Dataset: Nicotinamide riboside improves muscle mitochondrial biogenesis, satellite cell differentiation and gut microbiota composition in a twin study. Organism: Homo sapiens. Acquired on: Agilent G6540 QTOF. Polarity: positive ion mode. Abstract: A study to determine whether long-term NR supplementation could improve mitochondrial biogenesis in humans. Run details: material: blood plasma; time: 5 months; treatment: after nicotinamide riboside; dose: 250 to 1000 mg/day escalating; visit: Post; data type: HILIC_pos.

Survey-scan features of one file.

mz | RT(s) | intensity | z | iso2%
1194.818 | 25 | 3.4e3 | 1 | -
515.414 | 26 | 1.3e6 | 1 | 9
532.440 | 26 | 1.2e6 | 1 | 9
663.455 | 26 | 1.0e6 | 1 | 10
537.395 | 26 | 5.5e4 | 1 | -
604.461 | 26 | 5.3e4 | 1 | 10
553.369 | 26 | 2.5e4 | 1 | 16
329.215 | 26 | 2.0e4 | 1 | -
621.311 | 26 | 1.5e4 | - | -
707.491 | 26 | 1.4e4 | 1 | -
499.435 | 26 | 1.2e4 | - | -
721.506 | 26 | 8.6e3 | 1 | -
607.390 | 26 | 8.2e3 | 1 | -
546.454 | 26 | 6.2e3 | - | -
647.458 | 26 | 4.8e3 | 1 | -
801.552 | 26 | 3.6e3 | - | -
347.225 | 26 | 3.2e3 | - | -
531.408 | 26 | 6.5e4 | - | -
431.179 | 26 | 5.1e4 | 1 | -
430.379 | 26 | 2.6e4 | 1 | -
637.306 | 26 | 1.9e4 | 1 | -
552.431 | 26 | 1.9e4 | 1 | 14
429.373 | 26 | 1.8e4 | - | -
654.332 | 26 | 1.7e4 | 1 | -
565.404 | 26 | 1.0e4 | - | -
473.318 | 26 | 1.0e4 | 1 | -
566.411 | 26 | 9.9e3 | 1 | -
549.410 | 26 | 7.1e3 | - | -
550.415 | 26 | 7.0e3 | - | -
530.311 | 26 | 5.0e3 | - | -
571.448 | 26 | 4.5e3 | 1 | -
279.160 | 26 | 3.1e3 | - | -
338.343 | 27 | 5.5e5 | 1 | 4
675.676 | 27 | 3.1e4 | - | -
551.425 | 27 | 2.7e4 | - | -
714.370 | 27 | 1.5e4 | 1 | -
369.352 | 27 | 1.3e4 | - | -
742.401 | 27 | 1.2e4 | 1 | -
228.196 | 27 | 1.1e4 | 1 | -
226.181 | 27 | 1.1e4 | - | -
366.373 | 27 | 7.6e3 | - | -
728.386 | 27 | 5.2e3 | - | -
334.310 | 27 | 4.1e3 | - | -
399.251 | 27 | 3.8e3 | - | -
896.300 | 27 | 3.4e3 | - | -
718.404 | 27 | 3.1e3 | - | -
754.398 | 27 | 2.3e3 | - | -
568.298 | 27 | 2.7e6 | 1 | 6
585.272 | 27 | 8.1e5 | 1 | 7
640.319 | 27 | 1.5e5 | 1 | 8
392.192 | 27 | 7.7e4 | 1 | -
816.424 | 27 | 7.6e4 | 1 | 12
584.264 | 27 | 7.6e4 | - | -
577.483 | 27 | 6.6e4 | 1 | -
281.248 | 27 | 5.7e4 | 1 | -
299.140 | 27 | 4.9e4 | 1 | -
622.308 | 27 | 4.5e4 | 1 | 17
575.467 | 27 | 3.7e4 | 1 | -
595.493 | 27 | 3.2e4 | 1 | 28
299.259 | 27 | 3.1e4 | 1 | -
312.160 | 27 | 3.1e4 | 1 | -
579.498 | 27 | 2.7e4 | 1 | 17
177.055 | 27 | 2.6e4 | 1 | -
223.097 | 27 | 2.1e4 | 1 | -
279.232 | 27 | 2.0e4 | 1 | -
595.307 | 27 | 1.7e4 | 1 | -
593.478 | 27 | 1.7e4 | 1 | -
336.325 | 27 | 1.5e4 | 1 | -
436.219 | 27 | 1.5e4 | - | -
591.463 | 27 | 1.2e4 | 1 | -
573.452 | 27 | 1.2e4 | 1 | -
619.493 | 27 | 1.1e4 | 1 | -
380.337 | 27 | 1.1e4 | 1 | -
297.243 | 27 | 1.0e4 | 1 | -
464.214 | 27 | 1.0e4 | - | -
581.241 | 27 | 9.7e3 | 1 | -
149.023 | 27 | 8.6e3 | - | -
557.455 | 27 | 7.8e3 | - | -
386.218 | 27 | 7.1e3 | - | -
617.477 | 27 | 6.6e3 | 1 | -
99.044 | 27 | 6.3e3 | - | -
888.446 | 27 | 6.2e3 | - | -
635.468 | 27 | 6.2e3 | - | -
560.472 | 27 | 6.1e3 | - | -
284.127 | 27 | 5.8e3 | - | -
551.271 | 27 | 5.6e3 | - | -
450.234 | 27 | 5.6e3 | - | -
430.245 | 27 | 5.1e3 | - | -
523.434 | 27 | 4.8e3 | - | -
475.298 | 27 | 4.5e3 | 1 | -
572.317 | 27 | 4.5e3 | - | -
549.449 | 27 | 4.4e3 | - | -
352.321 | 27 | 4.1e3 | - | -
589.448 | 27 | 3.7e3 | 1 | -
277.216 | 27 | 3.6e3 | - | -
315.253 | 27 | 3.5e3 | - | -
347.173 | 27 | 3.3e3 | - | -
354.336 | 27 | 2.8e3 | - | -
547.438 | 27 | 2.8e3 | - | -
342.192 | 27 | 2.8e3 | - | -
611.495 | 27 | 2.8e3 | - | -
525.278 | 27 | 2.6e3 | - | -
567.458 | 27 | 2.5e3 | - | -
492.323 | 27 | 2.5e3 | - | -
497.423 | 27 | 2.5e3 | - | -
253.216 | 27 | 2.3e3 | - | -
618.333 | 27 | 2.3e3 | - | -
555.440 | 27 | 2.3e3 | - | -
251.201 | 27 | 2.1e3 | - | -
286.144 | 28 | 1.6e5 | 1 | 3
320.171 | 28 | 1.0e5 | 1 | 3
198.186 | 28 | 5.5e4 | 1 | -
424.364 | 28 | 1.5e4 | 1 | -
521.420 | 28 | 1.5e4 | 1 | -
468.390 | 28 | 1.3e4 | - | -
295.227 | 28 | 1.3e4 | 1 | -
556.297 | 28 | 7.2e3 | - | -
469.391 | 28 | 7.2e3 | - | -
641.546 | 28 | 7.0e3 | 1 | -
249.206 | 28 | 6.5e3 | - | -
496.276 | 28 | 5.7e3 | - | -
698.363 | 28 | 5.3e3 | 1 | 33
639.531 | 28 | 5.2e3 | - | -
540.447 | 28 | 5.1e3 | 1 | -
519.405 | 28 | 5.0e3 | 1 | -
539.430 | 28 | 4.4e3 | - | -
417.231 | 28 | 4.4e3 | - | -
313.237 | 28 | 4.2e3 | - | -
303.145 | 28 | 4.0e3 | - | -
302.138 | 28 | 3.9e3 | - | -
584.473 | 28 | 3.4e3 | - | -
637.512 | 28 | 3.2e3 | - | -
192.175 | 28 | 3.0e3 | - | -
363.311 | 28 | 2.8e3 | - | -
206.190 | 28 | 2.6e3 | - | -
563.432 | 28 | 2.5e3 | - | -
465.356 | 28 | 2.4e3 | - | -
415.213 | 29 | 1.2e4 | - | -
183.078 | 29 | 1.1e4 | - | -
512.416 | 29 | 9.8e3 | - | -
239.129 | 29 | 8.7e3 | - | -
432.239 | 29 | 7.9e3 | - | -
233.175 | 29 | 7.5e3 | - | -
556.443 | 29 | 7.1e3 | - | -
163.075 | 29 | 6.1e3 | - | -
628.354 | 29 | 4.5e3 | - | -
600.468 | 29 | 4.1e3 | - | -
315.196 | 29 | 4.0e3 | - | -
201.055 | 29 | 2.5e3 | - | -
150.128 | 29 | 2.4e3 | - | -
207.160 | 29 | 1.9e5 | 1 | 1
387.194 | 29 | 6.8e4 | 1 | -
224.186 | 29 | 3.2e4 | - | -
131.106 | 29 | 2.4e4 | - | -
73.065 | 29 | 1.9e4 | - | -
329.232 | 29 | 1.4e4 | - | -
431.316 | 29 | 1.1e4 | 1 | -
431.232 | 29 | 1.1e4 | - | -
471.347 | 29 | 9.9e3 | 1 | -
200.165 | 29 | 9.5e3 | - | -
109.101 | 29 | 4.9e3 | - | -
445.248 | 29 | 4.8e3 | 1 | -
117.091 | 29 | 3.9e3 | - | -
127.112 | 29 | 3.6e3 | - | -
315.135 | 29 | 3.4e3 | - | -
644.494 | 29 | 2.6e3 | - | -
512.271 | 29 | 2.6e3 | - | -
752.373 | 29 | 2.1e3 | - | -
480.249 | 29 | 2.1e3 | - | -
182.058 | 30 | 2.1e4 | - | -
165.031 | 30 | 1.2e4 | - | -
338.181 | 30 | 1.0e4 | 1 | -
406.207 | 30 | 4.2e3 | - | -
437.373 | 30 | 2.9e3 | - | -
59.049 | 30 | 2.7e3 | - | -
578.284 | 30 | 2.2e3 | - | -
514.286 | 31 | 8.6e4 | 1 | 6
249.134 | 31 | 3.7e4 | - | -
655.317 | 31 | 1.4e4 | 1 | -
136.112 | 31 | 7.9e3 | 1 | -
762.412 | 31 | 6.9e3 | - | -
316.119 | 31 | 6.6e3 | - | -
436.254 | 31 | 3.7e3 | - | -
536.269 | 31 | 3.1e3 | - | -
266.160 | 31 | 3.7e4 | 1 | -
251.186 | 31 | 1.4e4 | - | -
244.191 | 32 | 1.0e4 | - | -
513.354 | 32 | 5.7e3 | - | -
369.239 | 32 | 4.5e3 | - | -
796.398 | 32 | 2.6e3 | 1 | 29
240.145 | 32 | 5.6e3 | - | -
396.223 | 32 | 5.3e3 | - | -
318.134 | 32 | 3.3e3 | - | -
898.460 | 32 | 2.4e3 | - | -
111.117 | 32 | 2.4e3 | - | -
211.144 | 33 | 1.5e4 | 1 | -
363.217 | 33 | 1.3e4 | - | -
193.144 | 33 | 7.3e3 | - | -
195.088 | 33 | 5.7e3 | - | -
257.222 | 33 | 2.7e3 | - | -
198.053 | 34 | 3.2e4 | - | -
181.026 | 34 | 2.1e4 | - | -
197.129 | 34 | 1.6e4 | - | -
225.064 | 34 | 7.7e3 | - | -
370.207 | 34 | 5.3e3 | - | -
202.086 | 34 | 4.5e3 | - | -
294.110 | 35 | 3.3e3 | - | -
114.091 | 35 | 2.2e6 | 1 | -
227.176 | 35 | 2.6e5 | - | -
79.054 | 35 | 4.9e3 | - | -
69.070 | 35 | 4.4e3 | - | -
96.081 | 35 | 4.0e3 | - | -
776.538 | 35 | 3.2e3 | - | -
583.255 | 36 | 1.1e4 | - | -
220.147 | 36 | 5.8e3 | - | -
210.222 | 36 | 4.1e3 | - | -
333.145 | 37 | 7.4e3 | - | -
401.229 | 37 | 5.3e3 | - | -
284.171 | 37 | 1.0e4 | - | -
267.144 | 37 | 8.2e3 | 1 | -
132.102 | 37 | 3.9e3 | - | -
430.385 | 37 | 2.6e3 | 1 | -
402.358 | 37 | 2.4e3 | - | -
460.275 | 38 | 1.4e4 | - | -
144.982 | 38 | 1.0e4 | 1 | -
134.060 | 38 | 8.6e3 | - | -
103.955 | 38 | 3.3e3 | - | -
584.262 | 38 | 1.9e4 | - | -
665.245 | 38 | 1.2e4 | 1 | 11
144.102 | 38 | 1.1e4 | - | -
166.159 | 38 | 8.4e3 | - | -
144.175 | 38 | 6.5e3 | - | -
538.482 | 38 | 3.8e3 | - | -
184.206 | 38 | 3.1e3 | - | -
100.076 | 39 | 5.2e4 | - | -
876.682 | 39 | 9.8e3 | 1 | -
874.666 | 39 | 9.2e3 | 1 | -
878.695 | 39 | 5.9e3 | 1 | -
228.233 | 39 | 5.4e3 | 1 | -
873.653 | 39 | 3.5e3 | - | -
900.682 | 39 | 3.0e3 | 1 | -
169.097 | 39 | 2.8e3 | - | -
902.697 | 39 | 2.5e3 | 1 | -
818.606 | 40 | 1.9e5 | 1 | -
790.575 | 40 | 1.2e5 | 1 | -
854.569 | 40 | 4.9e4 | 1 | -
816.590 | 40 | 3.7e4 | 1 | -
856.581 | 40 | 2.5e4 | 1 | -
846.634 | 40 | 1.6e4 | 1 | -
860.614 | 40 | 1.5e4 | 1 | -
862.630 | 40 | 1.5e4 | 1 | 26
850.665 | 40 | 1.4e4 | 1 | 23
858.597 | 40 | 1.1e4 | 1 | -
844.620 | 40 | 9.8e3 | 1 | -
852.552 | 40 | 7.4e3 | - | -
878.568 | 40 | 6.7e3 | - | -
842.604 | 40 | 3.7e3 | - | -
834.601 | 40 | 9.2e5 | 1 | 27
794.606 | 40 | 4.3e5 | 1 | -
832.586 | 40 | 4.1e5 | 1 | -
766.575 | 40 | 3.2e5 | 1 | -
792.590 | 40 | 2.4e5 | 1 | -
768.588 | 40 | 2.2e5 | 1 | -
830.569 | 40 | 9.5e4 | 1 | -
130.159 | 40 | 4.2e4 | 1 | -
764.558 | 40 | 3.6e4 | 1 | -
828.553 | 40 | 9.7e3 | - | -
776.554 | 40 | 2.4e3 | - | -
806.568 | 41 | 2.7e6 | 1 | -
808.582 | 41 | 1.4e6 | 1 | -
810.599 | 41 | 1.2e6 | 1 | 30
1588.127 | 41 | 1.0e5 | 1 | -
804.552 | 41 | 9.5e4 | 1 | -
742.571 | 41 | 5.5e4 | 1 | -
1576.161 | 41 | 1.8e4 | 1 | 78
1550.143 | 41 | 1.2e4 | 1 | 85
181.072 | 41 | 2.9e3 | - | -
782.567 | 42 | 2.1e6 | 1 | -
784.582 | 42 | 2.0e6 | 1 | -
786.598 | 42 | 1.9e6 | 1 | 16
780.552 | 42 | 5.8e5 | 1 | -
1566.139 | 42 | 1.6e5 | 1 | 97
1564.126 | 42 | 1.1e5 | 1 | -
426.356 | 42 | 1.8e4 | 1 | -
1526.132 | 42 | 8.0e3 | 1 | 99
1556.153 | 42 | 7.7e3 | 1 | 71
1580.158 | 42 | 5.9e3 | 1 | -
125.000 | 42 | 4.4e3 | - | -
428.372 | 42 | 4.3e3 | - | -
1524.129 | 42 | 4.0e3 | 1 | -
740.554 | 42 | 3.6e3 | 1 | -
758.569 | 42 | 6.7e6 | 1 | 28
756.554 | 42 | 4.0e5 | 1 | -
1516.132 | 42 | 3.7e5 | 1 | 77
1542.143 | 42 | 2.2e5 | 1 | 100
1540.128 | 42 | 1.5e5 | 1 | -
1538.111 | 42 | 3.8e4 | 1 | -
184.073 | 42 | 2.7e4 | 1 | -
1521.156 | 42 | 2.6e4 | 1 | -
754.537 | 42 | 2.5e4 | 1 | -
1530.143 | 42 | 1.3e4 | 1 | 67
775.599 | 42 | 9.5e3 | - | -
718.568 | 42 | 4.6e3 | 1 | -
1500.123 | 42 | 3.1e3 | 1 | -
425.345 | 42 | 2.4e3 | - | -
732.554 | 43 | 1.4e5 | 1 | 28
730.539 | 43 | 1.3e5 | 1 | -
706.540 | 43 | 3.0e4 | 1 | 8
773.592 | 43 | 3.0e4 | - | -
1515.125 | 43 | 3.0e4 | - | -
195.123 | 43 | 2.4e4 | 1 | 1
1490.113 | 43 | 2.0e4 | 1 | 52
1488.101 | 43 | 1.3e4 | 1 | -
400.341 | 43 | 1.3e4 | 1 | -
704.523 | 43 | 7.7e3 | 1 | -
398.326 | 43 | 7.3e3 | - | -
1502.127 | 43 | 7.2e3 | 1 | -
720.558 | 43 | 6.9e3 | 1 | -
212.149 | 43 | 3.2e3 | - | -
1537.129 | 43 | 3.1e3 | - | -
123.055 | 43 | 2.7e3 | - | -
370.296 | 43 | 7.8e4 | 1 | -
185.129 | 43 | 3.5e4 | 1 | -
358.296 | 43 | 2.4e4 | 1 | -
372.311 | 43 | 1.9e4 | 1 | -
151.096 | 43 | 8.0e3 | - | -
678.507 | 43 | 6.5e3 | 1 | 17
394.296 | 43 | 4.6e3 | 1 | -
1508.108 | 43 | 4.6e3 | 1 | 67
126.091 | 43 | 2.7e3 | - | -
1535.134 | 43 | 2.6e3 | - | -
368.280 | 44 | 3.7e4 | 1 | -
585.272 | 44 | 1.9e4 | 1 | 9
750.545 | 44 | 1.7e4 | 1 | -
748.532 | 44 | 1.7e4 | 1 | -
184.170 | 44 | 1.7e4 | 1 | -
724.528 | 44 | 1.2e4 | 1 | -
392.280 | 44 | 6.5e3 | - | -
570.311 | 44 | 6.2e3 | - | -
1342.837 | 44 | 5.0e3 | 1 | -
722.515 | 44 | 4.2e3 | 1 | -
128.107 | 44 | 3.0e3 | - | -
356.280 | 45 | 1.4e4 | 1 | -
114.091 | 45 | 9.0e3 | 1 | -
726.542 | 45 | 4.7e3 | 1 | -
802.597 | 45 | 2.7e3 | 1 | -
142.159 | 45 | 2.3e3 | - | -
344.280 | 45 | 6.0e4 | 1 | 3
764.527 | 45 | 1.1e4 | 1 | -
366.265 | 45 | 8.3e3 | 1 | -
136.112 | 45 | 4.3e3 | - | -
342.264 | 46 | 5.6e4 | 1 | -
774.575 | 46 | 1.8e4 | 1 | 59
740.525 | 46 | 4.1e3 | 1 | -
138.128 | 46 | 6.4e3 | - | -
330.263 | 47 | 5.7e3 | 1 | -
512.416 | 47 | 2.4e3 | - | -
192.139 | 47 | 2.1e3 | - | -
340.249 | 48 | 8.1e3 | 1 | -
284.295 | 48 | 3.2e3 | - | -
338.342 | 48 | 1.1e4 | - | -
394.353 | 48 | 4.4e3 | - | -
156.138 | 48 | 2.8e3 | - | -
716.530 | 49 | 2.2e3 | 1 | -
316.249 | 49 | 1.7e5 | 1 | 2
328.249 | 49 | 3.6e4 | 1 | -
438.379 | 49 | 5.1e3 | - | -
153.066 | 50 | 5.1e5 | 1 | 1
140.143 | 50 | 1.3e4 | 1 | -
198.128 | 50 | 3.3e3 | - | -
146.081 | 50 | 3.1e3 | - | -
136.039 | 51 | 3.7e4 | 1 | -
338.233 | 51 | 6.5e3 | 1 | -
490.352 | 51 | 2.3e3 | 1 | -
314.233 | 51 | 9.0e4 | 1 | -
174.149 | 51 | 5.9e4 | 1 | -
284.171 | 51 | 1.6e4 | 1 | -
267.144 | 51 | 8.4e3 | 1 | -
190.144 | 51 | 3.5e3 | - | -
468.389 | 51 | 2.6e3 | - | -
172.133 | 51 | 2.5e3 | - | -
183.113 | 52 | 4.2e3 | 1 | -
303.235 | 52 | 4.1e3 | - | -
116.071 | 53 | 9.7e3 | - | -
184.170 | 53 | 5.9e4 | 1 | -
124.112 | 53 | 4.1e3 | - | -
442.352 | 53 | 3.8e3 | 1 | -
312.217 | 54 | 2.0e4 | 1 | -
160.097 | 54 | 9.3e3 | - | -
144.982 | 54 | 8.8e3 | - | -
146.980 | 54 | 4.6e3 | - | -
146.081 | 54 | 4.5e3 | - | -
158.154 | 54 | 3.1e3 | - | -
601.266 | 54 | 2.7e3 | 1 | -
663.454 | 54 | 2.6e3 | 1 | -
811.670 | 55 | 4.6e4 | 1 | -
300.214 | 55 | 6.6e3 | - | -
156.139 | 55 | 5.7e3 | - | -
809.653 | 56 | 8.5e3 | 1 | -
922.010 | 56 | 4.1e3 | 1 | -
